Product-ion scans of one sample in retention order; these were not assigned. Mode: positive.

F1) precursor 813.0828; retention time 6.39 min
"101.092","341"
"115.069","287"
"117.088","371"
"133.079","341"
"147.099","263"
"157.102","281"
"165.098","329"
"186.122","341"
"233.181","293"
"244.160","341"
"359.028","401"
"389.250","371"
"447.292","568"
"467.314","281"
"475.275","287"
"505.341","425"
"506.358","329"
"621.416","383"
"622.420","347"
"652.582","718"
"680.457","305"
"735.518","431"
"737.497","407"
"795.547","508"
"809.603","748"
"810.571","305"
"811.524","999"
"813.073","885"

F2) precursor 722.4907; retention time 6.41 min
"108.081","22"
"117.087","45"
"175.131","28"
"383.137","52"
"439.204","100"
"440.204","28"
"495.266","235"
"496.270","83"
"551.328","304"
"552.335","106"
"553.338","20"
"607.392","459"
"608.394","208"
"609.397","39"
"663.453","999"
"664.457","478"
"665.461","98"
"685.438","110"
"686.443","30"

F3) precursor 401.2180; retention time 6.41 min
"99.113","76"
"105.064","79"
"163.074","274"
"176.017","91"
"182.977","76"
"199.070","104"
"233.101","73"
"306.995","100"
"325.152","88"
"336.175","73"
"336.986","97"
"349.993","73"
"352.681","932"
"353.183","301"
"353.306","79"
"353.675","655"
"354.186","97"
"354.675","110"
"359.340","85"
"360.190","155"
"360.683","70"
"378.006","189"
"378.684","70"
"387.004","119"
"389.684","100"
"389.711","177"
"399.252","317"
"399.311","999"

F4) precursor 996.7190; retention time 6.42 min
"87.039","127"
"99.076","108"
"101.089","74"
"108.082","187"
"115.075","134"
"117.089","210"
"137.105","159"
"157.121","87"
"159.135","82"
"175.132","459"
"176.133","76"
"195.145","53"
"215.171","81"
"224.171","65"
"233.173","578"
"234.178","44"
"262.197","102"
"291.217","183"
"320.230","88"
"337.104","999"
"338.107","150"
"349.257","69"
"367.271","55"
"407.298","65"
"466.345","76"
"581.418","47"
"599.435","59"
"685.433","184"

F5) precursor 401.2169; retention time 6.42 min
"105.027","51"
"115.957","46"
"131.975","42"
"163.074","78"
"163.091","40"
"191.139","49"
"199.072","44"
"278.074","62"
"299.164","95"
"307.969","64"
"326.159","53"
"352.678","999"
"353.185","128"
"353.676","197"
"354.181","226"
"354.684","140"
"355.188","46"
"360.208","75"
"361.174","40"
"362.199","46"
"367.997","87"
"368.131","42"
"374.179","64"
"381.232","77"
"387.978","73"
"390.211","104"
"399.255","80"
"399.308","503"

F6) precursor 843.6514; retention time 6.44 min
"89.055","63"
"175.136","36"
"176.122","44"
"180.096","41"
"180.116","32"
"255.167","28"
"269.256","39"
"280.262","31"
"283.287","30"
"353.242","34"
"411.142","29"
"438.806","28"
"445.323","53"
"447.282","33"
"512.345","29"
"664.630","66"
"665.623","37"
"682.634","138"
"683.643","68"
"737.505","29"
"784.550","38"
"840.369","36"
"840.581","70"
"840.669","29"
"841.543","999"
"841.694","40"
"841.915","196"
"843.656","555"

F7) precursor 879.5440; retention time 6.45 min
"217.104","999"
"218.109","131"
"283.264","114"
"876.664","29"
"876.741","26"
"877.625","26"

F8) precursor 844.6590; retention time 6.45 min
"87.039","36"
"117.074","36"
"175.131","76"
"176.146","39"
"180.077","40"
"224.807","37"
"262.256","75"
"323.088","36"
"339.258","42"
"357.263","39"
"567.355","39"
"642.421","41"
"664.627","72"
"665.627","44"
"682.633","232"
"683.307","42"
"683.651","75"
"804.372","46"
"840.585","48"
"841.546","999"
"841.639","79"
"841.678","59"
"841.914","390"
"842.247","260"
"842.557","528"
"842.669","54"
"843.046","45"
"844.656","430"

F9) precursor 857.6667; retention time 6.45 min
"87.040","44"
"113.140","42"
"115.069","40"
"117.091","97"
"129.090","73"
"137.106","44"
"197.112","44"
"233.173","54"
"285.028","40"
"309.272","39"
"335.218","44"
"349.257","53"
"455.238","57"
"459.728","49"
"577.371","48"
"607.409","52"
"713.273","50"
"786.521","54"
"842.664","44"
"853.577","55"
"853.630","82"
"853.706","118"
"854.669","42"
"854.723","53"
"855.477","50"
"855.552","132"
"855.649","83"
"857.666","999"

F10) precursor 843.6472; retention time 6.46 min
"117.084","39"
"139.067","50"
"147.097","61"
"175.130","57"
"193.000","36"
"194.117","58"
"195.146","55"
"224.168","45"
"245.181","39"
"280.277","44"
"303.197","39"
"401.290","39"
"448.297","38"
"489.331","61"
"551.326","42"
"664.623","79"
"682.646","97"
"683.622","72"
"839.657","51"
"840.260","50"
"840.599","100"
"840.683","78"
"841.467","72"
"841.545","999"
"841.650","57"
"841.914","193"
"842.081","50"
"843.655","638"

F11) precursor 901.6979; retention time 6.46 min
"117.087","47"
"121.094","25"
"127.071","25"
"131.069","28"
"147.096","24"
"167.115","31"
"183.180","30"
"242.156","30"
"245.144","24"
"283.248","28"
"293.187","31"
"297.177","25"
"307.275","28"
"309.286","46"
"312.030","24"
"337.238","28"
"385.311","25"
"473.375","24"
"503.300","26"
"594.390","24"
"664.592","28"
"686.443","29"
"816.047","28"
"841.573","28"
"869.981","37"
"897.745","43"
"899.671","128"
"901.697","999"

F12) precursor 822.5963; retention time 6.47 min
"99.077","250"
"101.092","342"
"115.073","190"
"117.088","999"
"119.079","125"
"137.103","115"
"157.117","200"
"166.127","160"
"167.126","147"
"175.129","692"
"204.150","102"
"215.147","137"
"221.154","100"
"233.175","392"
"234.175","157"
"259.153","110"
"269.249","127"
"279.183","105"
"283.263","335"
"291.213","275"
"292.776","95"
"307.187","122"
"566.502","100"
"819.516","240"
"819.558","422"
"820.437","100"
"820.560","132"
"821.011","100"

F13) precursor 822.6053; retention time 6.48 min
"99.074","309"
"101.091","145"
"108.082","449"
"117.087","730"
"135.103","117"
"137.106","147"
"157.122","227"
"159.136","142"
"166.127","244"
"175.130","999"
"176.136","145"
"191.125","117"
"195.153","164"
"233.174","623"
"255.231","137"
"262.200","262"
"291.217","456"
"291.711","145"
"292.213","177"
"349.263","150"
"350.266","127"
"367.271","135"
"465.351","122"
"483.355","159"
"819.492","172"
"819.545","406"
"820.572","277"
"822.614","167"

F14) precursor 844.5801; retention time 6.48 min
"115.074","76"
"117.088","48"
"175.128","47"
"186.121","47"
"235.148","40"
"291.214","51"
"302.209","50"
"365.136","49"
"445.263","42"
"452.783","64"
"489.351","42"
"569.448","41"
"643.396","49"
"646.595","41"
"664.626","56"
"682.638","168"
"831.500","41"
"840.677","56"
"841.301","43"
"841.546","865"
"841.643","87"
"841.913","234"
"842.249","155"
"842.443","67"
"842.546","422"
"842.938","47"
"843.059","40"
"844.580","999"

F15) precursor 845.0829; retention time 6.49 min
"165.127","29"
"169.099","27"
"175.128","29"
"186.119","32"
"191.128","36"
"234.179","28"
"244.165","35"
"365.134","37"
"367.105","24"
"411.148","32"
"446.312","28"
"664.608","27"
"682.643","52"
"683.644","28"
"737.469","27"
"841.543","411"
"841.652","35"
"841.911","174"
"841.983","28"
"842.108","35"
"842.251","100"
"842.549","243"
"842.877","39"
"843.100","23"
"843.143","23"
"843.450","35"
"843.575","298"
"845.081","999"

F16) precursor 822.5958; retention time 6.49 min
"87.038","258"
"99.076","177"
"101.093","373"
"108.082","462"
"115.071","420"
"117.087","547"
"135.109","92"
"137.103","189"
"157.119","221"
"159.138","142"
"166.124","225"
"175.131","999"
"177.108","96"
"195.152","102"
"215.159","125"
"233.175","779"
"253.194","119"
"273.209","144"
"291.215","499"
"309.224","108"
"367.268","117"
"387.283","98"
"425.308","100"
"483.356","92"
"554.874","92"
"819.495","125"
"819.583","164"
"820.576","135"

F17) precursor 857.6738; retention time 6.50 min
"89.054","35"
"117.083","37"
"143.117","25"
"175.132","82"
"186.122","38"
"200.114","25"
"215.144","25"
"216.146","20"
"231.050","20"
"243.122","23"
"257.194","23"
"284.263","47"
"307.179","25"
"398.300","23"
"400.257","21"
"448.317","20"
"484.369","19"
"485.198","21"
"532.320","21"
"601.434","27"
"694.433","20"
"825.343","25"
"825.854","20"
"853.700","27"
"854.737","31"
"855.555","77"
"855.645","185"
"857.669","999"

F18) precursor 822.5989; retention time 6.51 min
"87.039","217"
"99.076","268"
"101.091","242"
"108.082","364"
"115.073","427"
"117.063","108"
"117.088","993"
"137.105","343"
"157.115","226"
"166.127","474"
"175.132","771"
"176.132","133"
"195.148","278"
"204.151","192"
"215.161","120"
"233.176","999"
"234.180","234"
"262.198","391"
"291.218","566"
"309.230","108"
"349.256","252"
"367.273","150"
"407.298","171"
"541.396","112"
"599.438","110"
"819.503","181"
"819.602","175"
"820.557","221"

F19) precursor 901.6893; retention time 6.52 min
"91.071","22"
"233.177","36"
"235.155","21"
"249.182","26"
"255.223","32"
"272.260","22"
"283.262","35"
"284.272","30"
"307.264","29"
"308.272","24"
"309.280","39"
"311.225","21"
"337.101","23"
"356.236","32"
"428.290","29"
"456.313","24"
"775.531","21"
"799.322","21"
"816.048","29"
"827.009","29"
"839.956","22"
"843.307","23"
"847.461","22"
"863.954","21"
"897.739","38"
"898.711","24"
"899.679","206"
"901.693","999"

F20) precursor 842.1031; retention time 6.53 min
"117.085","195"
"177.110","293"
"233.174","475"
"244.166","240"
"261.160","169"
"273.185","195"
"305.879","186"
"331.229","200"
"355.069","164"
"366.140","213"
"367.106","249"
"426.825","191"
"445.311","302"
"447.296","435"
"467.815","178"
"489.335","213"
"516.024","169"
"545.378","235"
"622.441","182"
"679.441","182"
"698.453","173"
"737.505","271"
"738.521","244"
"838.713","209"
"839.589","293"
"839.659","959"
"840.261","266"
"842.101","999"

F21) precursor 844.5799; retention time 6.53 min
"99.078","10"
"117.088","14"
"157.097","10"
"157.120","12"
"186.123","23"
"233.169","10"
"243.151","11"
"244.167","14"
"273.188","14"
"302.205","13"
"447.291","18"
"505.326","20"
"563.375","14"
"679.462","19"
"682.628","12"
"737.501","13"
"840.659","23"
"841.089","11"
"841.545","149"
"841.651","21"
"841.911","47"
"842.103","85"
"842.253","34"
"842.549","80"
"842.600","74"
"842.927","15"
"842.981","10"
"844.580","999"

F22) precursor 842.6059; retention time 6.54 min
"115.071","243"
"117.085","225"
"159.138","250"
"175.128","291"
"186.123","405"
"195.144","162"
"273.186","295"
"323.085","155"
"367.111","250"
"371.231","173"
"429.282","195"
"447.310","188"
"489.346","170"
"503.311","162"
"505.337","310"
"563.362","192"
"564.377","166"
"621.417","195"
"679.460","217"
"682.642","173"
"720.377","151"
"737.498","232"
"839.569","280"
"839.666","999"
"840.509","320"
"840.603","273"
"840.659","803"
"841.078","247"

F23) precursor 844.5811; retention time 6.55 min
"81.025","9"
"117.087","21"
"157.100","10"
"157.121","13"
"186.122","13"
"244.167","14"
"273.186","19"
"367.109","9"
"389.252","16"
"389.781","9"
"505.329","13"
"564.392","15"
"621.420","11"
"679.457","20"
"682.632","9"
"737.502","9"
"795.550","11"
"840.664","29"
"840.719","13"
"841.545","152"
"841.648","18"
"841.921","49"
"842.051","13"
"842.101","49"
"842.245","53"
"842.458","10"
"842.590","108"
"844.580","999"

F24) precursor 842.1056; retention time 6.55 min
"89.053","171"
"99.073","255"
"117.090","295"
"147.099","208"
"157.101","241"
"157.121","317"
"215.141","215"
"233.173","303"
"271.830","171"
"272.176","208"
"291.217","190"
"331.229","182"
"360.250","233"
"447.294","208"
"448.296","270"
"505.325","175"
"619.401","226"
"621.420","193"
"622.412","179"
"679.467","204"
"682.643","211"
"838.633","219"
"839.557","233"
"839.658","999"
"839.930","215"
"840.258","201"
"840.566","222"
"842.102","525"

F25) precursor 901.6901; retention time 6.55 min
"101.092","34"
"117.089","31"
"165.098","26"
"204.156","29"
"233.086","24"
"267.163","23"
"283.265","53"
"309.273","67"
"352.307","25"
"359.187","24"
"360.251","28"
"389.244","28"
"680.251","40"
"734.422","26"
"792.529","28"
"842.257","28"
"879.222","25"
"882.720","26"
"897.725","59"
"898.666","31"
"898.748","63"
"899.520","33"
"899.597","55"
"899.672","170"
"899.740","28"
"899.958","24"
"899.998","36"
"901.700","999"

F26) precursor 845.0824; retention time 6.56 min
"115.070","12"
"117.084","9"
"186.122","14"
"264.183","9"
"273.174","11"
"293.206","11"
"302.206","18"
"382.242","8"
"389.242","10"
"505.336","11"
"506.345","8"
"563.369","8"
"621.430","13"
"680.475","14"
"682.633","13"
"737.508","10"
"795.563","18"
"840.670","12"
"841.543","116"
"841.685","10"
"841.912","36"
"842.104","79"
"842.251","36"
"842.546","81"
"842.598","106"
"843.104","28"
"843.574","97"
"845.083","999"

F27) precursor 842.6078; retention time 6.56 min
"81.027","178"
"99.075","229"
"157.103","189"
"175.128","167"
"186.123","276"
"233.171","114"
"244.168","120"
"273.182","220"
"333.210","117"
"376.757","109"
"389.239","133"
"401.287","112"
"445.285","149"
"447.291","141"
"489.343","151"
"505.859","125"
"533.373","104"
"563.376","133"
"621.421","213"
"679.461","125"
"680.468","159"
"708.980","104"
"722.924","130"
"737.508","252"
"839.551","229"
"839.659","999"
"840.272","138"
"840.651","600"

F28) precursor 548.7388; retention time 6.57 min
"79.059","208"
"87.023","208"
"87.039","236"
"99.072","404"
"108.084","567"
"115.068","258"
"117.088","999"
"118.089","135"
"119.092","146"
"137.100","500"
"157.126","168"
"166.125","713"
"175.134","769"
"176.129","225"
"233.170","376"
"263.171","146"
"282.242","152"
"291.716","191"
"298.345","253"
"300.285","241"
"309.228","152"
"337.102","427"
"432.426","146"
"471.383","174"
"512.497","140"
"534.490","275"
"545.411","208"
"546.489","174"

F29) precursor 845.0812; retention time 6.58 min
"157.120","16"
"176.136","13"
"186.119","26"
"215.143","24"
"273.184","17"
"302.207","16"
"331.227","18"
"367.108","12"
"447.284","24"
"505.334","11"
"564.388","11"
"621.416","12"
"664.625","14"
"679.465","14"
"682.640","26"
"796.561","14"
"840.667","12"
"841.541","125"
"841.660","26"
"841.925","56"
"842.101","74"
"842.250","56"
"842.549","58"
"842.595","98"
"842.928","15"
"843.116","21"
"843.571","88"
"845.084","999"

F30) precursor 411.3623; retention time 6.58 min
"83.081","33"
"95.081","58"
"101.054","48"
"135.107","33"
"149.125","49"
"163.146","39"
"165.126","35"
"171.121","51"
"174.080","38"
"177.165","42"
"197.084","41"
"199.145","35"
"201.104","33"
"204.178","70"
"219.136","35"
"243.202","35"
"275.132","41"
"301.281","45"
"314.295","35"
"351.300","33"
"355.341","45"
"373.247","44"
"375.177","33"
"384.332","35"
"393.349","55"
"409.346","73"
"409.390","125"
"411.366","999"

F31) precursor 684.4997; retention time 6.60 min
"81.063","114"
"87.036","342"
"99.074","361"
"108.085","237"
"115.072","453"
"117.088","999"
"137.106","293"
"147.101","188"
"157.122","247"
"166.129","228"
"175.130","715"
"176.137","154"
"233.176","660"
"234.181","133"
"349.256","176"
"365.135","163"
"366.142","222"
"367.138","234"
"367.273","130"
"407.303","219"
"483.351","157"
"645.435","120"
"681.139","130"
"681.443","139"
"681.560","157"
"682.534","163"
"682.621","197"
"684.499","126"

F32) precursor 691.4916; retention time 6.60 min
"87.038","243"
"108.082","670"
"115.072","284"
"117.087","999"
"137.103","670"
"157.118","494"
"166.125","188"
"175.132","672"
"176.133","205"
"177.130","153"
"195.146","317"
"195.805","179"
"215.148","358"
"233.173","305"
"235.167","267"
"279.195","186"
"291.216","270"
"303.209","186"
"389.258","300"
"427.294","172"
"487.322","141"
"505.332","160"
"679.456","176"
"680.458","150"
"687.807","410"
"688.483","226"
"689.481","317"
"689.538","179"

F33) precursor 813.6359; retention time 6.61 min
"175.130","27"
"186.120","28"
"228.820","42"
"271.183","31"
"271.273","32"
"284.267","57"
"285.003","35"
"299.056","35"
"309.281","25"
"314.209","25"
"342.909","25"
"355.069","26"
"379.241","27"
"379.751","26"
"438.286","38"
"467.330","27"
"496.813","25"
"596.378","25"
"611.400","28"
"621.395","25"
"795.548","31"
"809.680","32"
"810.618","35"
"810.681","42"
"811.523","36"
"811.627","194"
"811.702","30"
"813.644","999"

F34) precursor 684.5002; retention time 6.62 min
"79.059","114"
"81.064","152"
"87.037","302"
"99.076","190"
"101.091","375"
"108.081","806"
"115.068","161"
"117.088","639"
"118.089","117"
"137.099","217"
"157.117","234"
"159.146","132"
"166.124","600"
"175.130","999"
"176.133","229"
"195.146","120"
"233.172","407"
"291.213","205"
"299.159","114"
"318.222","135"
"338.112","185"
"366.137","138"
"367.140","431"
"367.258","193"
"483.353","185"
"681.463","234"
"681.514","193"
"682.607","196"

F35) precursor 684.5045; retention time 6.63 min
"87.039","305"
"99.077","207"
"101.089","103"
"108.082","380"
"115.073","230"
"117.088","758"
"137.103","502"
"141.162","93"
"157.120","317"
"166.126","276"
"175.131","999"
"176.137","150"
"195.148","113"
"204.154","121"
"233.172","430"
"234.179","162"
"262.196","97"
"291.207","94"
"307.262","211"
"337.100","84"
"338.102","167"
"349.262","116"
"366.141","155"
"367.270","84"
"483.362","129"
"541.392","99"
"681.564","114"
"682.607","144"

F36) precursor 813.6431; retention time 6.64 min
"89.054","36"
"133.098","29"
"147.100","35"
"168.070","26"
"215.145","23"
"233.173","28"
"251.162","22"
"257.092","23"
"283.263","32"
"284.270","77"
"299.060","27"
"300.024","28"
"307.271","30"
"309.277","23"
"409.264","32"
"427.479","31"
"496.368","22"
"496.836","27"
"499.283","25"
"682.470","23"
"809.610","36"
"809.681","29"
"810.610","24"
"810.672","23"
"811.370","23"
"811.538","75"
"811.624","293"
"813.641","999"

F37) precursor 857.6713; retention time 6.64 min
"117.087","24"
"133.085","20"
"172.109","14"
"175.122","15"
"186.128","15"
"192.127","16"
"244.172","22"
"251.150","15"
"262.192","23"
"283.264","85"
"284.265","36"
"309.259","25"
"315.108","15"
"331.244","19"
"499.400","15"
"524.320","16"
"622.130","16"
"639.649","22"
"659.445","19"
"827.812","17"
"853.605","23"
"853.711","48"
"854.647","30"
"854.717","14"
"855.561","41"
"855.647","123"
"856.056","18"
"857.667","999"

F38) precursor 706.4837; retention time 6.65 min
"101.093","51"
"108.082","49"
"115.072","112"
"117.088","160"
"137.105","65"
"166.127","82"
"175.132","174"
"224.170","64"
"233.180","71"
"234.174","86"
"267.847","61"
"273.189","62"
"283.263","99"
"291.216","73"
"306.207","58"
"320.237","54"
"331.220","53"
"342.222","48"
"365.138","999"
"366.134","174"
"389.245","50"
"401.280","78"
"438.784","47"
"679.466","47"
"704.503","97"
"704.619","61"
"704.829","57"
"706.483","859"

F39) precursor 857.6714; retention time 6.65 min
"157.117","18"
"175.130","37"
"184.213","15"
"233.171","16"
"243.152","13"
"262.198","17"
"273.186","13"
"283.268","27"
"284.267","27"
"309.283","39"
"355.071","13"
"387.240","13"
"447.296","19"
"496.334","15"
"505.326","23"
"554.378","31"
"556.716","13"
"650.298","17"
"737.509","22"
"803.537","14"
"853.634","13"
"853.712","24"
"854.628","21"
"854.715","23"
"855.550","54"
"855.660","80"
"856.122","18"
"857.671","999"

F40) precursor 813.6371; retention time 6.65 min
"117.085","30"
"149.053","19"
"177.104","21"
"215.144","30"
"233.175","17"
"235.183","16"
"244.156","17"
"248.163","16"
"283.265","44"
"284.267","47"
"299.080","18"
"302.208","16"
"309.282","38"
"310.281","22"
"512.799","22"
"525.350","35"
"669.546","16"
"698.467","21"
"708.306","17"
"759.007","19"
"795.531","16"
"809.609","63"
"809.693","22"
"810.604","29"
"810.646","34"
"811.547","68"
"811.627","383"
"813.641","999"

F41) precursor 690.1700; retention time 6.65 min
"81.026","180"
"87.039","246"
"99.078","227"
"108.082","324"
"115.072","439"
"117.088","685"
"133.085","262"
"137.105","579"
"157.124","319"
"166.124","425"
"175.131","369"
"186.120","154"
"206.137","139"
"215.144","239"
"233.177","378"
"273.189","170"
"291.214","229"
"295.863","170"
"389.253","220"
"447.291","288"
"461.260","156"
"503.307","137"
"621.415","158"
"686.801","222"
"687.132","420"
"687.484","999"
"687.785","170"
"688.494","243"

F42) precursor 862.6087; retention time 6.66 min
"81.027","94"
"117.087","235"
"175.129","212"
"185.121","83"
"186.124","128"
"206.138","58"
"215.147","85"
"243.161","74"
"244.164","284"
"273.187","104"
"302.209","146"
"302.702","59"
"309.277","228"
"331.229","135"
"389.244","83"
"447.292","155"
"505.329","99"
"621.417","162"
"679.472","85"
"737.513","58"
"858.592","95"
"858.676","999"
"859.081","138"
"859.558","63"
"859.615","71"
"859.675","389"
"860.076","62"
"860.679","141"

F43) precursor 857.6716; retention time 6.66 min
"101.090","26"
"117.088","15"
"157.121","38"
"175.131","17"
"185.113","18"
"233.170","19"
"244.164","21"
"273.188","15"
"283.262","26"
"284.265","19"
"291.217","20"
"302.208","22"
"309.278","62"
"331.214","29"
"365.245","19"
"447.302","18"
"679.454","28"
"795.543","16"
"801.916","15"
"853.623","23"
"853.715","44"
"854.582","15"
"854.643","38"
"854.715","18"
"855.378","18"
"855.555","77"
"855.651","82"
"857.670","999"

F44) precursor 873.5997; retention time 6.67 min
"117.087","38"
"142.091","33"
"145.094","31"
"147.105","46"
"217.101","47"
"228.814","27"
"233.190","35"
"243.156","54"
"266.024","29"
"283.264","31"
"309.278","115"
"323.739","28"
"447.292","45"
"505.290","28"
"563.382","50"
"580.365","28"
"794.126","28"
"854.974","28"
"858.907","36"
"869.544","41"
"869.671","43"
"870.589","33"
"870.664","67"
"871.489","50"
"871.592","59"
"871.643","97"
"872.092","59"
"873.601","999"

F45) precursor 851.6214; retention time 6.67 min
"99.077","148"
"101.094","211"
"115.070","208"
"117.087","300"
"133.083","211"
"137.105","402"
"157.123","120"
"166.127","337"
"175.131","394"
"195.158","148"
"200.112","137"
"204.153","234"
"233.175","322"
"251.183","203"
"253.184","143"
"282.718","166"
"283.264","999"
"291.220","180"
"320.259","123"
"349.253","265"
"367.257","140"
"378.286","146"
"395.357","111"
"405.281","123"
"429.087","151"
"465.344","114"
"583.389","128"
"791.662","143"

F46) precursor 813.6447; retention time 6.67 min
"89.056","19"
"117.089","22"
"167.112","16"
"175.126","16"
"177.108","23"
"227.190","18"
"283.264","39"
"284.268","35"
"286.854","14"
"308.168","14"
"309.280","30"
"355.071","23"
"383.260","13"
"401.286","14"
"441.660","14"
"468.424","13"
"496.843","14"
"499.280","16"
"545.884","14"
"599.542","14"
"784.655","20"
"809.585","16"
"809.708","19"
"810.632","23"
"810.697","20"
"811.525","36"
"811.628","185"
"813.643","999"

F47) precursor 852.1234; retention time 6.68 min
"99.075","338"
"101.089","244"
"108.083","275"
"115.072","715"
"117.088","577"
"133.086","259"
"137.101","169"
"157.114","189"
"166.127","397"
"173.116","142"
"175.133","999"
"185.113","131"
"195.149","300"
"204.150","160"
"233.175","667"
"234.172","131"
"262.194","512"
"283.263","535"
"291.219","541"
"307.261","147"
"320.238","216"
"323.255","122"
"349.260","192"
"407.299","196"
"425.322","203"
"599.438","129"
"849.955","138"
"850.456","131"

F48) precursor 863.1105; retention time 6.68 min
"101.089","252"
"117.090","341"
"157.124","183"
"175.129","470"
"186.122","193"
"233.176","193"
"243.156","226"
"244.161","371"
"272.180","346"
"273.187","422"
"302.208","333"
"309.276","640"
"331.225","234"
"360.249","468"
"445.274","259"
"447.298","348"
"505.334","211"
"561.366","236"
"563.381","325"
"621.414","229"
"679.462","193"
"737.496","325"
"795.544","226"
"858.678","399"
"859.084","272"
"859.606","363"
"859.672","999"
"860.666","219"

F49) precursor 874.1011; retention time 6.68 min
"81.072","34"
"117.087","33"
"141.156","24"
"157.098","34"
"200.128","31"
"217.101","41"
"227.169","24"
"233.178","38"
"306.021","24"
"309.277","61"
"310.294","33"
"349.260","31"
"389.246","31"
"484.857","41"
"563.363","35"
"563.392","26"
"594.743","26"
"730.772","28"
"812.921","25"
"869.668","25"
"870.631","29"
"870.672","54"
"871.107","67"
"871.615","90"
"872.128","36"
"872.493","24"
"872.597","364"
"874.104","999"

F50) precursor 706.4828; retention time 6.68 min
"87.039","56"
"99.078","56"
"101.094","72"
"115.070","84"
"117.089","151"
"137.102","223"
"157.121","87"
"166.126","89"
"173.112","51"
"175.140","99"
"233.176","157"
"234.181","64"
"267.178","71"
"269.248","67"
"283.266","99"
"337.104","66"
"349.261","86"
"360.748","56"
"365.136","710"
"366.140","234"
"401.304","45"
"426.308","48"
"483.352","51"
"496.339","55"
"525.353","50"
"687.484","64"
"704.829","118"
"706.482","999"

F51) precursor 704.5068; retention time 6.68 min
"115.071","176"
"117.088","124"
"133.085","77"
"135.098","73"
"157.121","153"
"175.134","197"
"204.133","63"
"204.153","120"
"214.119","64"
"233.175","115"
"258.161","61"
"262.708","64"
"265.261","64"
"269.247","63"
"283.259","92"
"291.213","92"
"313.218","78"
"365.140","999"
"366.139","226"
"495.318","94"
"504.328","101"
"525.395","68"
"612.387","73"
"621.409","92"
"680.480","64"
"701.486","125"
"701.556","84"
"702.780","87"

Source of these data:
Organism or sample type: Homo sapiens
Instrument: maXis
Study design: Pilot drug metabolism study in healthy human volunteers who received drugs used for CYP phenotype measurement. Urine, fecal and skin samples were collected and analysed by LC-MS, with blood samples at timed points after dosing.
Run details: clinical group: healthy; material: skin
Title: DrugMetabolism
Keywords: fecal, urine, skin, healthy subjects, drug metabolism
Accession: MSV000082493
